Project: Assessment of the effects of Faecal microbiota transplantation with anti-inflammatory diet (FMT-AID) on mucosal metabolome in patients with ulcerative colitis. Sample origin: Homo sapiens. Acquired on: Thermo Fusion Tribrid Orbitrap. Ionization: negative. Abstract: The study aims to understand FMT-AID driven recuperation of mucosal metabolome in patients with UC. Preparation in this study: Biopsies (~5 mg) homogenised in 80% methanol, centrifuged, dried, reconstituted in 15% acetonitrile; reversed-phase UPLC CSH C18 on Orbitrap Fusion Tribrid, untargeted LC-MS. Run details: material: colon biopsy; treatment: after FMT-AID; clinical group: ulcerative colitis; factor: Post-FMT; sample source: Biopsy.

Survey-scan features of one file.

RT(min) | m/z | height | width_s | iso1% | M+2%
11.98 | 148.900 | 1.5e4 | 7 | - | -
11.98 | 396.868 | 1.4e4 | 9 | - | -
11.98 | 218.972 | 1.0e4 | 14 | - | -
12.01 | 180.862 | 9.3e4 | 12 | - | -
12.01 | 178.865 | 7.0e4 | 14 | - | -
12.01 | 266.910 | 5.6e4 | 14 | - | -
12.01 | 134.875 | 5.5e4 | 12 | - | -
12.01 | 156.930 | 4.5e4 | 14 | - | -
12.01 | 188.894 | 4.5e4 | 12 | - | -
12.01 | 202.918 | 4.0e4 | 14 | - | -
12.01 | 158.928 | 3.5e4 | 12 | - | -
12.01 | 182.859 | 3.4e4 | 12 | - | -
12.01 | 144.904 | 3.1e4 | 12 | - | -
12.01 | 390.874 | 3.1e4 | 32 | - | -
12.01 | 138.871 | 2.3e4 | 12 | - | -
12.01 | 138.869 | 2.3e4 | 12 | - | -
12.01 | 256.881 | 2.2e4 | 12 | - | -
12.01 | 258.878 | 2.1e4 | 14 | - | -
12.01 | 182.861 | 2.1e4 | 12 | - | -
12.01 | 402.885 | 2.0e4 | 16 | - | -
12.01 | 270.906 | 1.9e4 | 12 | - | -
12.01 | 184.858 | 1.8e4 | 11 | - | -
12.01 | 156.996 | 1.7e4 | 46 | - | -
12.01 | 514.285 | 1.5e4 | 20 | - | -
12.01 | 414.890 | 1.3e4 | 25 | - | -
12.01 | 140.868 | 1.3e4 | 9 | - | -
12.01 | 332.877 | 1.2e4 | 9 | - | -
12.01 | 114.939 | 1.2e4 | 11 | - | -
12.01 | 338.893 | 1.0e4 | 9 | - | -
12.01 | 176.826 | 9.9e3 | 12 | - | -
12.01 | 320.849 | 9.6e3 | 7 | - | -
12.01 | 404.882 | 8.1e3 | 7 | - | -
12.04 | 168.836 | 8.0e4 | 28 | - | -
12.04 | 172.830 | 6.5e4 | 39 | - | -
12.04 | 328.904 | 5.2e4 | 28 | - | -
12.04 | 166.994 | 3.5e4 | 25 | - | -
12.04 | 174.829 | 2.6e4 | 32 | - | -
12.04 | 262.912 | 2.5e4 | 37 | - | -
12.04 | 132.948 | 2.3e4 | 44 | - | -
12.04 | 100.936 | 2.2e4 | 9 | - | -
12.04 | 330.899 | 1.7e4 | 36 | - | -
12.04 | 159.947 | 1.6e4 | 44 | - | -
12.04 | 392.870 | 1.4e4 | 20 | - | -
12.04 | 336.895 | 1.4e4 | 11 | - | -
12.04 | 398.887 | 1.3e4 | 20 | - | -
12.04 | 174.827 | 1.3e4 | 44 | - | -
12.04 | 474.192 | 1.1e4 | 23 | - | -
12.04 | 257.049 | 1.0e4 | 18 | - | -
12.04 | 319.890 | 7.7e3 | 21 | - | -
12.07 | 154.974 | 5.8e4 | 39 | - | -
12.07 | 243.947 | 3.1e4 | 44 | - | -
12.07 | 130.947 | 2.2e4 | 9 | - | -
12.07 | 458.862 | 2.0e4 | 36 | - | -
12.07 | 136.894 | 1.6e4 | 37 | - | -
12.07 | 233.067 | 1.5e4 | 21 | - | -
12.07 | 216.977 | 1.2e4 | 20 | - | -
12.07 | 257.919 | 1.1e4 | 64 | - | -
12.07 | 83.931 | 1.0e4 | 37 | - | -
12.07 | 115.957 | 8.9e3 | 11 | - | -
12.10 | 440.889 | 7.0e4 | 39 | - | -
12.10 | 246.075 | 6.4e4 | 23 | 25 | -
12.10 | 231.052 | 4.8e4 | 28 | - | -
12.10 | 508.877 | 3.8e4 | 43 | - | -
12.10 | 396.891 | 3.0e4 | 28 | - | -
12.10 | 328.890 | 2.5e4 | 28 | - | -
12.10 | 238.078 | 2.5e4 | 18 | - | -
12.10 | 172.832 | 2.2e4 | 34 | - | -
12.10 | 115.923 | 1.8e4 | 41 | - | -
12.10 | 130.947 | 1.7e4 | 32 | - | -
12.10 | 100.945 | 1.7e4 | 36 | - | -
12.10 | 130.961 | 1.6e4 | 43 | - | -
12.10 | 302.899 | 1.6e4 | 64 | - | -
12.10 | 267.546 | 1.5e4 | 30 | - | -
12.10 | 100.923 | 1.3e4 | 11 | - | -
12.10 | 266.919 | 1.2e4 | 41 | - | -
12.10 | 430.860 | 1.1e4 | 57 | - | -
12.10 | 247.065 | 1.1e4 | 27 | - | -
12.10 | 644.852 | 1.1e4 | 28 | - | -
12.10 | 396.877 | 1.0e4 | 30 | - | -
12.10 | 153.019 | 8.7e3 | 16 | - | -
12.10 | 334.906 | 8.3e3 | 21 | - | -
12.10 | 460.857 | 8.2e3 | 16 | - | -
12.13 | 446.906 | 5.7e4 | 39 | - | -
12.13 | 198.932 | 5.5e4 | 39 | - | -
12.13 | 244.972 | 4.9e4 | 23 | - | -
12.13 | 266.036 | 4.6e4 | 28 | - | -
12.13 | 91.013 | 3.4e4 | 14 | - | -
12.13 | 270.971 | 3.3e4 | 21 | - | -
12.13 | 315.127 | 3.1e4 | 21 | - | -
12.13 | 576.864 | 2.4e4 | 37 | - | -
12.13 | 287.612 | 2.4e4 | 23 | - | -
12.13 | 142.929 | 1.7e4 | 48 | - | -
12.13 | 323.125 | 1.6e4 | 25 | - | -
12.13 | 374.907 | 1.3e4 | 50 | - | -
12.13 | 248.073 | 1.3e4 | 21 | - | -
12.13 | 245.565 | 1.3e4 | 21 | - | -
12.13 | 240.929 | 1.3e4 | 75 | - | -
12.13 | 526.849 | 1.3e4 | 25 | - | -
12.13 | 374.245 | 1.0e4 | 21 | - | -
12.13 | 246.062 | 1.0e4 | 20 | - | -
12.13 | 482.877 | 1.0e4 | 14 | - | -
12.13 | 178.963 | 9.5e3 | 55 | - | -
12.16 | 202.997 | 8.7e4 | 28 | 20 | -
12.16 | 185.038 | 4.0e4 | 27 | - | -
12.16 | 242.976 | 3.4e4 | 18 | - | -
12.16 | 570.847 | 1.5e4 | 32 | - | -
12.16 | 327.921 | 1.2e4 | 27 | - | -
12.16 | 115.924 | 1.1e4 | 32 | - | -
12.16 | 295.609 | 1.1e4 | 14 | - | -
12.16 | 318.875 | 1.1e4 | 21 | - | -
12.16 | 236.026 | 1.0e4 | 12 | - | -
12.16 | 314.055 | 8.6e3 | 25 | - | -
12.19 | 238.932 | 3.8e4 | 62 | - | -
12.19 | 514.893 | 3.0e4 | 44 | - | -
12.19 | 233.057 | 2.3e4 | 30 | - | -
12.19 | 224.062 | 2.2e4 | 27 | - | -
12.19 | 294.954 | 2.0e4 | 28 | - | -
12.19 | 204.957 | 2.0e4 | 30 | - | -
12.19 | 258.021 | 1.9e4 | 30 | - | -
12.19 | 280.938 | 1.8e4 | 30 | - | -
12.19 | 294.885 | 1.6e4 | 69 | - | -
12.19 | 231.553 | 1.3e4 | 18 | - | -
12.19 | 299.919 | 1.1e4 | 66 | - | -
12.19 | 316.135 | 1.0e4 | 14 | - | -
12.19 | 250.888 | 9.7e3 | 23 | - | -
12.19 | 379.922 | 9.5e3 | 32 | - | -
12.19 | 386.862 | 8.3e3 | 20 | - | -
12.22 | 152.978 | 8.7e4 | 52 | - | -
12.22 | 267.044 | 6.7e4 | 27 | - | -
12.22 | 192.993 | 5.3e4 | 27 | - | -
12.22 | 145.923 | 3.4e4 | 87 | - | -
12.22 | 368.890 | 3.2e4 | 48 | - | -
12.22 | 234.912 | 2.0e4 | 75 | - | -
12.22 | 240.075 | 1.6e4 | 25 | - | -
12.22 | 182.900 | 1.4e4 | 66 | - | -
12.22 | 582.881 | 1.4e4 | 43 | - | -
12.22 | 266.538 | 1.2e4 | 23 | - | -
12.22 | 259.010 | 1.1e4 | 11 | - | -
12.22 | 254.073 | 1.1e4 | 23 | - | -
12.22 | 362.873 | 1.1e4 | 55 | - | -
12.22 | 498.848 | 9.0e3 | 27 | - | -
12.22 | 157.087 | 8.5e3 | 12 | - | -
12.22 | 122.975 | 8.0e3 | 11 | - | -
12.22 | 252.039 | 8.0e3 | 12 | - | -
12.22 | 572.852 | 6.9e3 | 11 | - | -
12.25 | 300.902 | 4.2e4 | 55 | - | -
12.25 | 284.878 | 1.7e4 | 28 | - | -
12.25 | 320.953 | 1.5e4 | 20 | - | -
12.25 | 170.944 | 1.3e4 | 59 | - | -
12.25 | 339.878 | 1.2e4 | 37 | - | -
12.25 | 262.070 | 1.2e4 | 25 | - | -
12.25 | 243.890 | 1.1e4 | 39 | - | -
12.25 | 164.998 | 9.4e3 | 20 | - | -
12.25 | 174.002 | 7.9e3 | 30 | - | -
12.25 | 268.042 | 7.4e3 | 16 | - | -
12.28 | 232.915 | 5.5e4 | 82 | - | -
12.28 | 306.919 | 2.6e4 | 59 | - | -
12.28 | 266.018 | 2.3e4 | 30 | - | -
12.28 | 436.877 | 1.8e4 | 46 | - | -
12.28 | 202.961 | 1.5e4 | 37 | - | -
12.28 | 216.922 | 1.4e4 | 25 | - | -
12.28 | 254.054 | 1.3e4 | 25 | - | -
12.28 | 370.887 | 1.1e4 | 50 | - | -
12.28 | 115.907 | 1.1e4 | 30 | - | -
12.28 | 184.950 | 9.1e3 | 27 | - | -
12.28 | 308.916 | 9.1e3 | 39 | - | -
12.28 | 203.995 | 9.1e3 | 18 | - | -
12.31 | 215.922 | 8.0e4 | 30 | - | -
12.31 | 256.955 | 6.3e4 | 46 | - | -
12.31 | 228.960 | 3.6e4 | 44 | - | -
12.31 | 185.911 | 2.3e4 | 28 | - | -
12.31 | 266.053 | 1.4e4 | 20 | - | -
12.31 | 504.865 | 1.2e4 | 25 | - | -
12.31 | 323.029 | 9.7e3 | 41 | - | -
12.31 | 261.939 | 8.1e3 | 44 | - | -
12.31 | 296.890 | 7.9e3 | 36 | - | -
12.31 | 357.922 | 7.0e3 | 16 | - | -
12.33 | 150.983 | 2.3e4 | 37 | - | -
12.33 | 207.968 | 1.8e4 | 50 | - | -
12.33 | 221.010 | 1.5e4 | 64 | - | -
12.33 | 442.894 | 1.0e4 | 39 | - | -
12.33 | 566.835 | 8.6e3 | 18 | - | -
12.33 | 126.881 | 7.9e3 | 60 | - | -
12.33 | 271.228 | 7.5e3 | 21 | - | -
12.33 | 330.921 | 7.0e3 | 11 | - | -
12.36 | 306.938 | 1.9e4 | 39 | - | -
12.36 | 173.539 | 1.2e4 | 27 | - | -
12.36 | 349.907 | 1.0e4 | 52 | - | -
12.36 | 298.944 | 8.0e3 | 21 | - | -
12.36 | 358.861 | 7.1e3 | 21 | - | -
12.39 | 188.903 | 1.5e4 | 39 | - | -
12.39 | 94.925 | 1.5e4 | 69 | - | -
12.39 | 253.919 | 1.5e4 | 52 | - | -
12.39 | 351.905 | 1.3e4 | 55 | - | -
12.39 | 164.072 | 1.2e4 | 100 | - | -
12.39 | 282.029 | 9.2e3 | 27 | - | -
12.39 | 331.846 | 9.0e3 | 27 | - | -
12.39 | 177.903 | 7.9e3 | 50 | - | -
12.42 | 119.947 | 7.5e4 | 73 | - | -
12.42 | 329.849 | 1.2e4 | 43 | - | -
12.42 | 132.012 | 8.8e3 | 9 | - | -
12.42 | 375.844 | 6.2e3 | 11 | - | -
12.45 | 104.954 | 5.8e4 | 87 | - | -
12.45 | 136.964 | 1.9e4 | 64 | - | -
12.45 | 135.895 | 1.5e4 | 71 | - | -
12.45 | 235.858 | 9.4e3 | 28 | - | -
12.48 | 166.924 | 5.4e4 | 87 | - | -
12.48 | 438.567 | 1.7e4 | 48 | - | -
12.48 | 170.871 | 1.7e4 | 84 | - | -
12.48 | 226.996 | 1.5e4 | 59 | - | -
12.48 | 279.867 | 1.3e4 | 41 | - | -
12.48 | 174.961 | 9.8e3 | 30 | - | -
12.48 | 289.896 | 8.8e3 | 27 | - | -
12.48 | 346.056 | 8.1e3 | 23 | - | -
12.48 | 520.910 | 7.9e3 | 21 | - | -
12.48 | 136.932 | 7.7e3 | 53 | - | -
12.51 | 121.944 | 2.8e4 | 64 | - | -
12.51 | 201.889 | 2.7e4 | 48 | - | -
12.51 | 213.915 | 2.0e4 | 52 | - | -
12.51 | 289.934 | 2.0e4 | 32 | - | -
12.51 | 173.539 | 1.6e4 | 71 | - | -
12.51 | 237.062 | 6.6e3 | 18 | - | -
12.54 | 211.918 | 5.9e4 | 50 | - | -
12.54 | 138.980 | 3.7e4 | 69 | - | -
12.54 | 136.892 | 3.6e4 | 71 | - | -
12.54 | 193.952 | 2.3e4 | 55 | - | -
12.54 | 174.887 | 2.1e4 | 68 | - | -
12.54 | 203.886 | 2.0e4 | 39 | - | -
12.54 | 271.929 | 1.6e4 | 59 | - | -
12.54 | 154.898 | 1.3e4 | 57 | - | -
12.54 | 269.838 | 1.0e4 | 32 | - | -
12.54 | 110.985 | 8.6e3 | 30 | - | -
12.54 | 256.846 | 5.9e3 | 23 | - | -
12.57 | 92.928 | 2.8e4 | 53 | - | -
12.57 | 134.866 | 2.6e4 | 70 | - | -
12.57 | 233.861 | 1.7e4 | 39 | - | -
12.57 | 136.863 | 1.7e4 | 25 | - | -
12.57 | 208.934 | 8.2e3 | 9 | - | -
12.57 | 171.043 | 7.6e3 | 23 | - | -
12.60 | 119.907 | 3.0e4 | 73 | - | -
12.60 | 219.952 | 2.6e4 | 55 | - | -
12.60 | 547.957 | 2.5e4 | 23 | - | -
12.60 | 165.894 | 1.8e4 | 70 | - | -
12.60 | 314.024 | 1.1e4 | 41 | - | -
12.60 | 299.924 | 1.0e4 | 46 | - | -
12.60 | 271.835 | 9.7e3 | 36 | - | -
12.60 | 122.894 | 6.1e3 | 14 | - | -
12.63 | 132.868 | 7.0e4 | 73 | - | -
12.63 | 169.833 | 2.9e4 | 48 | - | -
12.63 | 458.078 | 1.5e4 | 50 | - | -
12.63 | 281.864 | 1.1e4 | 64 | - | -
12.63 | 223.840 | 8.2e3 | 34 | - | -
12.66 | 265.851 | 7.5e4 | 57 | - | -
12.66 | 267.848 | 5.1e4 | 57 | - | -
12.66 | 163.897 | 4.8e4 | 70 | - | -
12.66 | 160.842 | 3.2e4 | 62 | - | -
12.66 | 259.816 | 2.3e4 | 39 | - | -
12.66 | 125.873 | 1.8e4 | 59 | - | -
12.66 | 172.868 | 1.1e4 | 75 | - | -
12.66 | 343.867 | 1.0e4 | 77 | - | -
12.66 | 213.880 | 8.7e3 | 50 | - | -
12.66 | 183.066 | 8.3e3 | 12 | - | -
12.66 | 157.863 | 7.7e3 | 32 | - | -
12.69 | 219.845 | 6.3e4 | 59 | - | -
12.69 | 257.819 | 5.9e4 | 48 | - | -
12.69 | 205.840 | 4.7e4 | 48 | - | -
12.69 | 167.837 | 3.4e4 | 43 | - | -
12.69 | 177.957 | 3.0e4 | 78 | - | -
12.69 | 136.863 | 2.0e4 | 7 | - | -
12.69 | 324.529 | 1.4e4 | 66 | - | -
12.69 | 171.832 | 1.2e4 | 27 | - | -
12.69 | 164.836 | 1.0e4 | 57 | - | -
12.69 | 143.935 | 1.0e4 | 21 | - | -
12.69 | 182.897 | 7.2e3 | 16 | - | -
12.69 | 176.884 | 7.0e3 | 32 | - | -
12.69 | 185.916 | 7.0e3 | 48 | - | -
12.72 | 134.865 | 4.0e4 | 71 | - | -
12.72 | 207.015 | 2.1e4 | 73 | - | -
12.72 | 325.537 | 1.6e4 | 44 | - | -
12.72 | 127.870 | 1.2e4 | 53 | - | -
12.72 | 155.866 | 1.0e4 | 50 | - | -
12.72 | 281.854 | 8.6e3 | 55 | - | -
12.72 | 297.862 | 6.9e3 | 20 | - | -
12.75 | 255.822 | 6.5e4 | 50 | - | -
12.75 | 207.837 | 4.6e4 | 50 | - | -
12.75 | 217.866 | 4.5e4 | 55 | - | -
12.75 | 221.843 | 4.2e4 | 57 | - | -
12.75 | 91.001 | 3.3e4 | 11 | - | -
12.75 | 315.833 | 3.2e4 | 59 | - | -
12.75 | 317.831 | 2.5e4 | 52 | - | -
12.75 | 121.904 | 1.2e4 | 28 | - | -
12.75 | 222.948 | 1.2e4 | 68 | - | -
12.75 | 338.875 | 6.6e3 | 27 | - | -
12.78 | 91.013 | 3.5e4 | 23 | - | -
12.78 | 209.834 | 1.6e4 | 48 | - | -
12.78 | 219.863 | 9.9e3 | 37 | - | -
12.78 | 182.046 | 7.3e3 | 32 | - | -
12.81 | 215.869 | 6.3e4 | 57 | - | -
12.81 | 135.902 | 2.3e4 | 70 | - | -
12.81 | 136.863 | 1.7e4 | 34 | - | -
12.81 | 187.874 | 1.4e4 | 43 | - | -
12.81 | 112.004 | 5.7e3 | 7 | - | -
12.84 | 162.839 | 3.2e4 | 64 | - | -
12.84 | 228.997 | 9.1e3 | 75 | - | -
12.84 | 146.983 | 9.1e3 | 64 | - | -
12.84 | 180.067 | 6.7e3 | 18 | - | -
12.84 | 240.081 | 6.3e3 | 18 | - | -
12.87 | 146.923 | 3.0e4 | 9 | - | -
12.87 | 153.868 | 1.6e4 | 57 | - | -
12.87 | 627.123 | 1.0e4 | 55 | - | -
12.87 | 137.899 | 8.6e3 | 61 | - | -
12.87 | 172.958 | 6.4e3 | 12 | - | -
12.90 | 73.029 | 7.3e3 | 27 | - | -
12.93 | 197.808 | 1.2e4 | 43 | - | -
12.93 | 171.832 | 9.8e3 | 32 | - | -
12.96 | 269.845 | 1.0e4 | 55 | - | -
12.96 | 231.881 | 9.6e3 | 39 | - | -
12.96 | 628.057 | 8.8e3 | 48 | - | -
12.96 | 174.960 | 8.2e3 | 9 | - | -
12.96 | 139.040 | 8.2e3 | 14 | - | -
12.99 | 185.875 | 1.1e4 | 54 | - | -
12.99 | 489.572 | 8.8e3 | 36 | - | -
12.99 | 361.872 | 8.3e3 | 39 | - | -
12.99 | 324.882 | 6.4e3 | 21 | - | -
13.02 | 91.013 | 3.9e4 | 16 | - | -
13.02 | 146.923 | 2.8e4 | 12 | - | -
13.02 | 667.093 | 1.0e4 | 55 | - | -
13.02 | 90.997 | 8.9e3 | 34 | - | -
13.02 | 153.056 | 5.9e3 | 18 | - | -
13.02 | 172.061 | 5.8e3 | 16 | - | -
13.05 | 91.005 | 5.0e4 | 36 | - | -
13.05 | 189.871 | 9.2e3 | 53 | - | -
13.05 | 221.852 | 8.3e3 | 32 | - | -
13.05 | 257.919 | 5.4e3 | 14 | - | -
13.08 | 191.020 | 7.1e3 | 30 | - | -
13.16 | 187.874 | 1.1e4 | 15 | - | -
13.16 | 183.066 | 8.5e3 | 18 | - | -
13.19 | 233.878 | 6.2e3 | 7 | - | -
13.25 | 146.923 | 2.7e4 | 18 | - | -
13.25 | 164.072 | 6.3e3 | 15 | - | -
13.25 | 205.087 | 5.7e3 | 16 | - | -
13.28 | 379.821 | 6.8e3 | 16 | - | -
13.28 | 91.099 | 5.3e3 | 39 | - | -
13.28 | 146.932 | 5.2e3 | 13 | - | -
13.35 | 388.874 | 1.0e4 | 30 | - | -
13.35 | 375.844 | 8.3e3 | 50 | - | -
13.35 | 238.871 | 6.4e3 | 22 | - | -
13.38 | 91.013 | 4.3e4 | 27 | - | -
13.38 | 535.038 | 7.0e3 | 34 | - | -
13.38 | 154.996 | 5.9e3 | 15 | - | -
13.41 | 174.982 | 6.5e3 | 18 | - | -
13.41 | 109.029 | 6.4e3 | 34 | - | -
13.41 | 96.971 | 5.7e3 | 12 | - | -
13.44 | 475.837 | 7.2e3 | 27 | - | -
13.44 | 336.856 | 5.2e3 | 23 | - | -
13.46 | 361.926 | 6.3e3 | 14 | - | -
13.46 | 582.881 | 5.5e3 | 20 | - | -
13.46 | 280.104 | 4.9e3 | 16 | - | -
13.49 | 286.912 | 7.1e3 | 14 | - | -
13.52 | 310.871 | 6.5e3 | 36 | - | -
13.52 | 164.072 | 5.9e3 | 21 | - | -
13.52 | 198.041 | 5.3e3 | 18 | - | -
13.52 | 146.933 | 4.6e3 | 12 | - | -
13.55 | 90.994 | 3.7e4 | 9 | - | -
13.55 | 168.991 | 6.5e3 | 23 | - | -
13.55 | 333.896 | 6.0e3 | 29 | - | -
13.58 | 154.975 | 2.1e4 | 48 | - | -
13.58 | 224.999 | 6.0e3 | 11 | - | -
13.58 | 224.921 | 5.5e3 | 16 | - | -
13.61 | 146.923 | 2.9e4 | 18 | - | -
13.61 | 200.881 | 5.8e3 | 16 | - | -
13.64 | 200.056 | 5.3e3 | 14 | - | -
13.67 | 159.979 | 6.6e3 | 12 | - | -
13.67 | 489.829 | 5.4e3 | 16 | - | -
13.73 | 202.961 | 5.8e3 | 21 | - | -
13.73 | 195.051 | 4.8e3 | 12 | - | -
13.82 | 173.539 | 1.2e4 | 27 | - | -
13.82 | 89.026 | 1.1e4 | 25 | - | -
13.88 | 91.013 | 2.9e4 | 12 | - | -
